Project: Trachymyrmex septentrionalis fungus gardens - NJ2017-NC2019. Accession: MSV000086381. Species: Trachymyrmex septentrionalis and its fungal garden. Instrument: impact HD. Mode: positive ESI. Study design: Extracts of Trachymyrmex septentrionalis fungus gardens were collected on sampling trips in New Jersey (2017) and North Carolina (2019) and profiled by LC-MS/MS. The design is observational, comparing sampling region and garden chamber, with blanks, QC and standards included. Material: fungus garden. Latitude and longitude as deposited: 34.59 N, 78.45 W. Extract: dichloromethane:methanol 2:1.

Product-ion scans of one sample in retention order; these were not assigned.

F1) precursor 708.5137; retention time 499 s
383.1356(2)
439.1984(15)
440.2029(5)
495.2639(92)
496.2670(30)
497.2715(5)
551.3273(100)
552.3307(36)
553.3358(5)
607.3915(95)
608.3943(39)
609.3968(8)
663.4551(76)
664.4576(36)
665.4604(7)
705.6014(4)

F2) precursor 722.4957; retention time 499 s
439.1983(3)
495.2632(15)
496.2666(5)
551.3271(17)
552.3302(6)
607.3906(14)
608.3945(6)
663.4543(10)
664.4575(5)
685.4373(100)
686.4410(31)

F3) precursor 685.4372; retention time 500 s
685.4370(100)

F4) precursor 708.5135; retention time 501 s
383.1343(2)
439.1980(17)
440.2044(5)
495.2636(89)
496.2665(30)
497.2687(6)
551.3266(100)
552.3303(38)
553.3292(6)
607.3908(93)
608.3938(45)
609.3967(9)
663.4539(67)
664.4577(33)
665.4617(7)

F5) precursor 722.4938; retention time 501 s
439.1988(3)
495.2627(18)
496.2674(6)
551.3267(19)
552.3306(7)
607.3904(15)
608.3943(7)
663.4540(10)
664.4568(5)
685.4367(100)
686.4404(30)

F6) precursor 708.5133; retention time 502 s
439.1998(18)
440.2026(5)
495.2628(92)
496.2664(29)
497.2706(6)
551.3269(100)
552.3307(38)
553.3333(8)
607.3907(91)
608.3931(37)
609.3968(7)
663.4537(67)
664.4573(35)
665.4593(8)
705.6001(2)

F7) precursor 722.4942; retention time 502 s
439.1980(4)
495.2629(20)
496.2665(6)
551.3265(20)
552.3304(7)
607.3905(16)
608.3934(8)
663.4530(11)
664.4569(5)
685.4371(100)
686.4401(33)

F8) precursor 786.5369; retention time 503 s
122.0703(3)
123.0669(4)
124.0613(100)
125.0616(11)
439.1989(3)
495.2625(23)
496.2645(8)
551.3264(27)
552.3318(12)
553.3359(2)
607.3904(27)
608.3933(13)
609.3948(2)
663.4525(22)
664.4582(10)

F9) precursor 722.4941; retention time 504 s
439.1993(3)
495.2630(19)
496.2666(5)
551.3271(20)
552.3296(8)
607.3910(17)
608.3942(8)
663.4549(11)
664.4577(5)
685.4366(100)
686.4402(31)

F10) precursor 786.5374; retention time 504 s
122.0696(2)
123.0658(5)
124.0616(100)
125.0616(9)
439.1964(3)
495.2624(24)
496.2649(8)
551.3270(34)
552.3309(10)
553.3364(2)
607.3912(28)
608.3951(12)
609.3972(3)
663.4536(20)
664.4575(9)
665.4606(3)

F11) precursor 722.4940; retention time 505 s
439.1976(5)
495.2630(24)
496.2664(7)
551.3267(23)
552.3303(9)
607.3906(20)
608.3943(9)
663.4542(12)
664.4593(6)
685.4373(100)
686.4411(30)

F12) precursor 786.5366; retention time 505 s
122.0704(4)
123.0669(3)
124.0615(100)
125.0619(10)
439.1999(5)
495.2631(25)
496.2651(9)
551.3274(30)
552.3292(13)
553.3330(3)
607.3909(34)
608.3931(13)
609.3929(4)
663.4544(23)
664.4579(13)

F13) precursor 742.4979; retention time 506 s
80.0182(72)
83.0297(72)
121.0765(5)
194.9886(5)
433.3059(5)
439.2022(11)
495.2616(32)
496.2652(13)
551.3273(58)
552.3336(12)
607.3870(53)
608.3937(33)
663.4532(33)
664.4619(13)
685.4396(100)
686.4403(58)
687.4398(11)

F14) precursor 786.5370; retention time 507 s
122.0712(3)
123.0670(3)
124.0613(100)
125.0625(12)
439.1978(5)
495.2632(27)
496.2659(10)
497.2655(2)
551.3271(30)
552.3301(11)
553.3329(2)
607.3913(29)
608.3936(12)
609.3977(3)
663.4555(24)
664.4575(12)
665.4616(2)

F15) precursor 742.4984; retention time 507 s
80.0178(64)
81.0225(6)
83.0294(57)
433.3022(5)
495.2655(51)
496.2596(9)
551.3237(44)
552.3300(17)
607.3920(44)
608.3892(18)
609.3954(4)
663.4567(38)
664.4528(17)
665.4579(5)
685.4351(100)
686.4385(42)
687.4410(10)

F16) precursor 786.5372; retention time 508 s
122.0715(3)
123.0667(3)
124.0614(100)
125.0604(9)
439.1989(5)
495.2623(25)
496.2668(9)
551.3283(30)
552.3317(12)
607.3896(28)
608.3953(13)
609.3954(3)
663.4543(21)
664.4565(11)
665.4583(2)

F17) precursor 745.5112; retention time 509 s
80.0177(75)
83.0295(52)
86.0657(7)
433.3022(18)
439.2020(13)
495.2643(44)
496.2633(16)
551.3290(65)
552.3298(31)
553.3322(8)
607.3917(52)
608.3953(34)
663.4550(43)
664.4572(22)
685.4374(100)
686.4380(40)
687.4417(9)
743.4977(8)

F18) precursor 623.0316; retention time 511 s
289.9314(7)
290.9147(5)
291.9252(5)
351.9511(7)
353.9491(5)
371.9666(5)
393.9635(22)
413.9741(15)
415.9668(11)
455.9830(17)
457.9743(6)
475.9876(19)
477.9845(47)
540.0037(94)
541.0029(13)
558.0171(38)
620.7047(22)
623.0326(100)

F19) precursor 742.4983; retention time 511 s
80.0189(44)
83.0294(39)
194.9847(9)
433.3074(11)
439.2039(7)
495.2625(47)
496.2616(7)
551.3259(43)
552.3318(11)
607.3958(26)
608.4088(13)
617.4160(5)
663.4578(27)
664.4581(11)
685.4363(100)
686.4440(40)
687.4492(11)
739.5505(6)

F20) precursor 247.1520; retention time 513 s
83.0314(5)
107.0333(13)
124.0617(100)
125.0631(5)
148.0637(30)
165.0925(7)

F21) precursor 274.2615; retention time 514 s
70.0339(4)
88.0456(9)
102.0650(6)
106.0595(8)
230.2338(9)
254.2334(11)
256.2482(16)
274.2613(100)

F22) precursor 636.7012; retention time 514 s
193.1040(2)
310.3373(2)
324.3514(15)
325.3560(4)
328.3453(2)
352.2404(2)
352.3856(19)
353.3885(8)
618.6923(6)
619.6865(4)
633.3676(2)
633.4815(4)
633.5264(5)
634.1527(2)
634.5065(4)
634.5535(3)
634.7216(2)
636.7009(100)

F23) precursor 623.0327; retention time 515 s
289.9316(8)
311.9380(5)
331.9458(15)
351.9530(9)
353.9457(5)
393.9644(19)
413.9703(13)
415.9665(14)
455.9826(21)
457.9821(5)
475.9920(19)
477.9853(37)
540.0032(100)
541.0084(12)
558.0167(35)
620.7067(62)
621.4651(4)
623.0324(90)

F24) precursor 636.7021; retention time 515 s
193.1007(6)
237.0972(3)
324.3524(14)
325.3604(2)
328.3490(2)
338.3727(2)
352.3850(16)
353.3884(4)
618.6956(4)
619.6997(4)
623.5438(1)
633.3406(2)
633.4894(5)
633.5779(3)
634.4900(3)
634.7239(2)
635.1520(2)
636.7010(100)

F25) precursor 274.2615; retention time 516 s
88.0458(14)
230.1241(4)
230.2328(5)
254.2339(6)
255.2330(5)
256.2500(23)
274.2617(100)

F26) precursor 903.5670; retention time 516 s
515.2390(15)
520.2433(21)
563.2278(14)
565.2408(20)
575.2667(51)
576.2693(21)
591.2574(15)
606.2801(26)
607.2629(14)
623.2520(21)
625.2669(27)
661.3038(55)
662.3099(24)
885.5596(26)
886.5599(28)
900.5419(26)
901.5529(59)
903.5704(100)

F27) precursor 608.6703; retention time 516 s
282.3030(1)
296.3202(24)
297.3227(5)
298.3254(1)
300.3141(2)
301.3167(1)
324.3536(2)
338.3679(2)
352.3860(23)
353.3889(6)
356.3796(3)
357.3817(1)
590.6616(8)
591.6622(2)
592.6660(1)
606.6522(1)
608.6703(100)

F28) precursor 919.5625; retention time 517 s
506.2663(16)
535.2299(11)
535.2647(9)
536.2399(9)
563.2650(11)
564.2631(12)
578.2883(24)
579.2924(12)
591.2603(28)
592.2629(12)
604.2671(11)
622.2808(21)
623.2839(10)
651.2803(9)
901.5499(23)
902.5527(15)
917.5464(11)
919.5627(100)

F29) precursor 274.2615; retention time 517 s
70.0311(7)
88.0442(12)
100.0474(5)
102.0636(5)
106.0576(5)
149.0497(4)
212.2206(4)
230.1215(7)
254.2351(9)
255.2361(5)
256.2472(14)
272.2430(6)
274.2620(100)

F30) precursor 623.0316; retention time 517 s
287.9355(7)
289.9344(5)
331.9489(7)
351.9518(7)
353.9533(7)
391.9671(5)
393.9625(17)
413.9695(12)
415.9692(11)
455.9794(12)
457.9792(8)
475.9904(16)
477.9862(31)
540.0045(96)
541.0027(11)
558.0153(25)
620.7079(71)
623.0327(100)

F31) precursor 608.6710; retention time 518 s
282.3015(1)
296.3201(27)
297.3230(5)
298.3263(1)
300.3151(3)
301.3162(1)
324.3525(1)
338.3675(1)
352.3857(21)
353.3889(6)
356.3800(3)
590.6586(7)
591.6668(3)
592.6668(1)
606.6505(1)
606.6907(1)
608.6700(100)

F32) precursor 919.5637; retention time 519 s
477.2648(12)
506.2634(14)
518.2277(11)
536.2401(12)
563.2639(18)
564.2687(10)
578.2878(46)
579.2914(14)
591.2596(35)
592.2639(16)
604.2625(12)
609.2714(13)
622.2744(21)
623.2792(10)
677.2959(15)
901.5526(19)
902.5569(29)
919.5623(100)

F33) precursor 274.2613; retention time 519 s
102.0649(4)
106.0592(8)
212.2164(5)
230.1235(6)
254.2350(13)
255.2371(6)
256.2532(16)
274.2609(100)

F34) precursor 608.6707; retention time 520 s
282.3029(1)
296.3202(23)
297.3224(6)
300.3150(2)
301.3222(1)
324.3533(1)
325.3571(1)
338.3688(1)
352.3862(21)
353.3899(6)
354.3918(1)
356.3811(2)
357.3838(1)
590.6595(7)
591.6666(3)
592.6713(1)
606.6636(1)
608.6699(100)

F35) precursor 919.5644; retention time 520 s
477.2625(8)
506.2650(11)
518.2275(8)
536.2374(14)
563.2632(22)
578.2883(31)
579.2930(13)
591.2580(46)
592.2633(26)
604.2681(10)
622.2805(24)
623.2823(9)
651.2792(10)
677.2973(18)
678.3018(8)
901.5487(21)
902.5596(17)
919.5613(100)

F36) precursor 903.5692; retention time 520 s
460.2206(13)
492.2497(13)
519.2373(22)
520.2451(61)
521.2474(21)
548.2733(14)
575.2628(23)
576.2712(8)
593.2725(15)
606.2839(48)
607.2839(22)
635.2873(10)
661.3006(9)
885.5587(18)
886.5629(23)
887.5652(14)
901.5521(11)
903.5661(100)

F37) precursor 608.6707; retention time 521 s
282.3026(1)
283.3051(1)
296.3197(22)
297.3246(5)
300.3157(2)
324.3533(2)
338.3687(1)
352.3850(18)
353.3896(6)
356.3841(3)
357.3842(1)
590.6590(7)
591.6636(4)
592.6663(1)
605.4053(1)
605.5069(1)
606.6788(1)
608.6702(100)

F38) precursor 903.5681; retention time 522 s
460.2223(13)
492.2500(13)
505.2223(7)
515.2403(6)
519.2375(16)
520.2440(55)
521.2478(18)
548.2778(8)
575.2648(10)
593.2758(9)
606.2841(47)
607.2846(20)
635.2866(8)
885.5580(16)
886.5621(19)
887.5663(10)
901.5485(7)
903.5684(100)

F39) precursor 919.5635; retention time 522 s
477.2579(11)
503.2395(7)
506.2644(7)
518.2289(9)
531.2327(10)
536.2410(11)
563.2656(12)
578.2859(23)
579.2899(10)
591.2574(73)
592.2623(28)
622.2758(28)
623.2808(9)
677.2946(19)
678.3000(6)
901.5537(20)
902.5599(17)
919.5630(100)

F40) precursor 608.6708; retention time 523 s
282.3034(1)
296.3198(25)
297.3236(5)
298.3255(1)
300.3147(3)
324.3519(1)
338.3720(1)
352.3860(22)
353.3896(6)
356.3802(2)
590.6599(6)
591.6631(4)
592.6640(1)
606.5192(1)
606.6507(1)
606.6844(1)
608.6703(100)

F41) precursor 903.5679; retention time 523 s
460.2205(13)
461.2304(5)
492.2497(14)
505.2247(5)
519.2372(22)
520.2430(51)
521.2482(19)
548.2769(14)
575.2651(10)
593.2767(10)
606.2828(50)
607.2874(21)
608.2922(5)
635.2864(10)
885.5568(12)
886.5624(23)
887.5677(10)
903.5674(100)

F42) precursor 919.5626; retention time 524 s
477.2589(8)
506.2661(10)
518.2282(8)
531.2379(12)
536.2343(10)
563.2623(11)
578.2885(24)
591.2593(76)
592.2606(25)
593.2680(8)
622.2786(20)
623.2789(13)
677.2968(24)
678.3003(11)
901.5526(16)
902.5530(17)
903.5535(9)
919.5624(100)

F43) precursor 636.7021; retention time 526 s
193.1034(2)
237.0939(3)
310.3029(2)
324.3537(15)
325.3555(7)
352.3855(21)
353.3850(4)
356.3799(3)
389.2946(2)
618.6868(5)
619.6912(3)
633.5367(4)
634.1572(3)
634.4179(2)
634.4844(2)
634.5382(2)
634.6156(2)
636.7022(100)

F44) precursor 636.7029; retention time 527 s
296.3180(2)
315.2179(3)
324.3524(18)
325.3539(7)
328.3478(5)
329.3511(2)
338.3697(2)
352.3853(14)
353.3896(6)
618.6898(6)
619.6954(5)
633.5461(3)
634.1517(2)
634.5026(3)
634.5517(4)
634.6336(2)
634.7226(2)
636.7022(100)

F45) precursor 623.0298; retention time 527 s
289.9308(7)
291.9276(6)
311.2803(5)
331.9460(8)
353.9449(6)
373.9603(6)
393.9640(18)
413.9690(11)
415.9649(8)
455.9820(17)
475.9923(20)
477.9862(31)
478.9737(6)
540.0046(91)
541.0051(9)
558.0208(27)
620.7064(91)
623.0311(100)

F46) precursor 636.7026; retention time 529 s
283.2520(1)
324.3525(15)
325.3549(4)
328.3437(1)
352.3870(12)
353.3864(3)
356.3754(2)
380.4196(2)
381.4294(1)
618.6932(7)
619.7004(2)
633.4427(2)
633.5432(5)
634.4534(2)
634.5470(3)
634.6321(3)
635.1522(1)
636.7021(100)

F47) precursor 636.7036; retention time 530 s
251.1087(2)
283.2443(2)
324.3523(16)
325.3567(3)
328.3453(2)
338.3700(2)
352.3841(18)
353.3907(4)
380.4105(3)
618.6874(6)
619.6957(3)
620.6946(2)
633.3358(2)
633.4521(3)
633.5579(5)
634.5540(5)
634.7257(3)
636.7027(100)

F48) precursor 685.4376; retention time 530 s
264.2567(11)
265.2549(6)
282.2672(26)
283.2759(4)
300.2805(6)
331.2147(6)
341.0087(4)
359.0249(4)
429.0814(7)
437.1866(3)
648.6287(4)
666.6397(17)
667.6492(7)
682.5475(5)
683.4518(5)
683.5601(11)
685.4371(100)

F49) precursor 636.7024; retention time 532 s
251.0733(1)
283.2534(2)
296.3174(4)
324.3529(20)
325.3583(4)
328.3483(2)
352.3858(14)
353.3844(4)
356.3796(2)
569.4783(2)
618.6909(7)
619.6892(2)
633.4985(2)
633.5388(7)
634.4792(2)
634.5537(5)
634.7217(4)
636.7021(100)

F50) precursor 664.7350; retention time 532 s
221.0996(2)
295.1473(2)
312.2939(3)
338.3717(2)
352.3838(31)
353.3884(9)
495.2635(2)
551.3256(3)
646.7161(7)
647.7453(2)
661.5331(2)
661.6021(2)
662.4736(3)
662.5345(4)
664.7354(100)

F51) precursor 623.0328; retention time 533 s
204.9574(5)
309.9414(5)
331.9468(9)
351.9474(5)
373.9534(6)
393.9635(15)
413.9678(11)
415.9658(15)
455.9842(10)
475.9887(15)
477.9845(30)
478.9820(7)
540.0062(60)
558.0120(24)
559.0273(6)
620.5884(6)
620.7058(78)
623.0314(100)

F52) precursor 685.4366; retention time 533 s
264.2527(3)
282.2658(10)
300.2805(7)
359.0180(3)
666.6370(10)
667.6331(3)
682.5676(4)
682.6137(3)
683.5167(4)
683.5705(10)
685.4398(100)

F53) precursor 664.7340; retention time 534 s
255.0876(2)
352.3867(16)
353.3903(8)
356.3724(2)
357.3877(2)
439.2037(2)
495.2675(2)
551.3235(3)
643.5778(2)
646.7199(5)
647.7369(2)
661.5674(4)
662.4730(2)
662.5270(2)
662.5627(3)
664.7337(100)

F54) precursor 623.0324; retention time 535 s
289.9288(7)
290.9125(6)
331.9455(15)
333.9400(7)
349.9577(7)
351.9525(6)
393.9650(19)
413.9702(15)
415.9655(9)
455.9828(16)
475.9888(19)
477.9873(38)
540.0018(86)
541.0117(9)
558.0145(30)
620.7061(100)
621.5190(6)
623.0305(85)

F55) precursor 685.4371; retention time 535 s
225.0602(2)
280.2644(3)
282.2635(6)
283.2792(3)
300.2780(6)
308.2126(3)
309.1574(3)
648.6448(4)
666.6374(5)
682.5723(4)
683.3718(4)
683.5922(9)
683.6984(3)
685.4363(100)

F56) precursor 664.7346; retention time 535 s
123.0553(2)
225.0940(2)
306.2766(2)
352.3867(21)
353.3886(9)
356.3780(5)
495.2665(3)
551.3257(2)
646.7264(6)
647.7385(4)
661.5415(4)
661.5667(5)
662.4492(3)
662.5051(3)
662.5550(3)
662.5984(2)
662.7266(2)
664.7345(100)

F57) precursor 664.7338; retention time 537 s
193.0630(2)
223.0754(2)
352.3849(35)
353.3882(11)
356.3822(5)
439.1985(2)
495.2611(5)
646.7244(4)
647.7209(3)
661.4667(3)
661.5696(4)
662.4862(3)
662.5950(2)
662.7194(2)
664.7333(100)

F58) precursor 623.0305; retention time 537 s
269.9237(5)
289.9338(9)
309.9400(7)
331.9447(9)
333.9410(7)
351.9477(8)
353.9499(7)
393.9648(23)
413.9680(11)
415.9651(9)
455.9815(18)
475.9877(22)
477.9863(32)
540.0027(79)
541.0068(9)
558.0137(25)
620.7039(100)
623.0312(96)

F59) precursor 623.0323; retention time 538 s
289.9283(5)
290.9149(4)
331.9460(9)
351.9517(5)
352.9322(5)
393.9651(14)
413.9677(11)
415.9609(6)
416.9534(4)
455.9834(12)
457.9749(4)
475.9905(19)
477.9842(30)
540.0034(83)
541.0121(9)
558.0135(28)
620.7070(65)
623.0315(100)

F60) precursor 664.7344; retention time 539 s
311.2834(2)
352.3853(28)
353.3900(5)
354.3907(3)
356.3776(6)
437.3358(2)
522.4796(3)
551.3302(2)
646.7272(4)
647.7227(3)
661.4539(2)
661.5200(3)
661.5665(3)
662.3949(2)
662.5480(2)
662.5977(4)
662.7171(2)
664.7330(100)

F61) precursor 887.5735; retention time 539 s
459.2151(1)
515.2442(1)
516.2490(1)
533.2563(1)
575.2653(3)
576.2632(1)
591.2567(2)
592.2702(1)
593.2763(2)
594.2806(1)
609.2683(2)
610.2722(1)
827.5510(3)
828.5552(2)
855.5436(1)
869.5686(1)
885.5551(3)
887.5727(100)

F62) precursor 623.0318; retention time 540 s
287.9351(6)
289.9319(9)
331.9448(8)
351.9506(7)
373.9607(5)
393.9637(16)
395.9581(5)
413.9714(9)
415.9714(9)
455.9844(17)
475.9925(19)
477.9842(34)
540.0040(79)
541.0074(12)
558.0137(34)
559.0106(5)
620.7081(75)
623.0318(100)

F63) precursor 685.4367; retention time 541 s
121.0750(3)
252.2509(4)
264.2576(5)
265.2448(5)
282.2621(11)
283.2716(5)
648.6251(9)
666.6478(12)
667.6420(3)
682.3862(4)
682.5981(5)
683.3677(3)
683.5387(5)
683.5914(10)
685.4375(100)

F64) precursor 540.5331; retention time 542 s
237.0940(7)
256.2497(72)
257.2570(15)
264.2512(7)
282.2666(8)
283.2512(47)
284.2517(10)
284.2846(42)
285.2872(18)
302.2903(8)
311.2835(77)
312.2883(22)
478.4975(7)
537.2509(9)
537.4811(10)
538.4838(11)
538.5208(9)
540.5348(100)

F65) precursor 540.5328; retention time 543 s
88.0472(6)
181.0611(6)
197.0640(5)
209.0607(7)
256.2506(92)
257.2512(19)
267.1040(7)
282.2703(7)
283.2497(34)
284.2511(15)
284.2820(49)
311.2847(73)
312.2870(12)
537.2572(7)
537.3344(6)
537.4973(9)
538.5242(12)
540.5328(100)

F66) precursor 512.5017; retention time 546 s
88.0461(10)
228.2153(12)
256.2501(100)
257.2534(18)
274.2591(5)
283.2515(87)
284.2548(17)
311.2875(5)
323.1432(4)
509.2765(6)
510.4532(4)
510.4867(5)
512.5001(67)

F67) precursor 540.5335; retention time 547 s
88.0442(5)
102.0628(8)
123.0177(6)
209.0625(8)
221.0967(5)
256.2508(88)
257.2533(18)
282.2653(7)
283.2529(26)
284.2551(13)
284.2853(41)
285.2904(6)
311.2836(56)
312.2886(16)
537.4804(7)
537.6038(5)
538.4980(5)
540.5345(100)

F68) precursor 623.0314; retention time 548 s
289.9303(6)
331.9413(13)
351.9519(8)
353.9480(5)
393.9646(19)
413.9716(12)
415.9642(11)
416.9485(4)
455.9832(17)
457.9766(5)
475.9889(20)
477.9850(36)
540.0046(92)
541.0080(10)
558.0159(36)
559.0222(6)
620.7070(37)
623.0320(100)

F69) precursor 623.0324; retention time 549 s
289.9323(7)
290.9137(4)
331.9440(9)
351.9489(5)
353.9486(4)
373.9582(4)
393.9635(20)
413.9708(12)
415.9678(12)
455.9826(16)
475.9885(19)
477.9865(36)
540.0033(89)
541.0058(8)
558.0142(29)
620.7056(25)
623.0312(100)

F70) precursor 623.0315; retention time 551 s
290.9159(4)
311.9362(4)
331.9432(10)
351.9518(7)
393.9650(16)
413.9690(9)
415.9671(11)
455.9844(16)
457.9782(5)
475.9890(15)
477.9865(33)
478.9839(4)
540.0042(94)
541.0071(10)
558.0152(27)
559.0147(4)
620.7054(18)
623.0316(100)

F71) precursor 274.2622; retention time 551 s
88.0455(15)
100.0463(4)
102.0650(10)
106.0584(12)
148.0649(5)
212.2210(10)
230.1226(8)
230.2279(9)
254.2345(10)
255.2369(9)
256.2504(20)
274.2606(100)

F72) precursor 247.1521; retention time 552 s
66.0009(3)
83.0290(3)
107.0325(10)
124.0614(100)
125.0654(7)
148.0645(24)
149.0683(3)
165.0932(11)
189.0930(2)

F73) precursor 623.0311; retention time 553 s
287.9380(4)
289.9304(7)
290.9192(4)
331.9430(8)
351.9515(6)
353.9481(5)
393.9639(18)
413.9690(13)
415.9641(10)
455.9830(17)
457.9789(6)
475.9891(14)
477.9843(29)
540.0042(80)
541.0073(11)
558.0162(25)
620.7064(12)
623.0312(100)

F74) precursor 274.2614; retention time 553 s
70.0335(4)
88.0445(6)
102.0650(4)
106.0589(8)
212.2191(11)
217.0884(3)
228.2259(4)
230.1236(4)
230.2333(8)
254.2329(9)
255.2386(4)
256.2500(25)
257.2507(4)
272.2472(6)
274.2618(100)
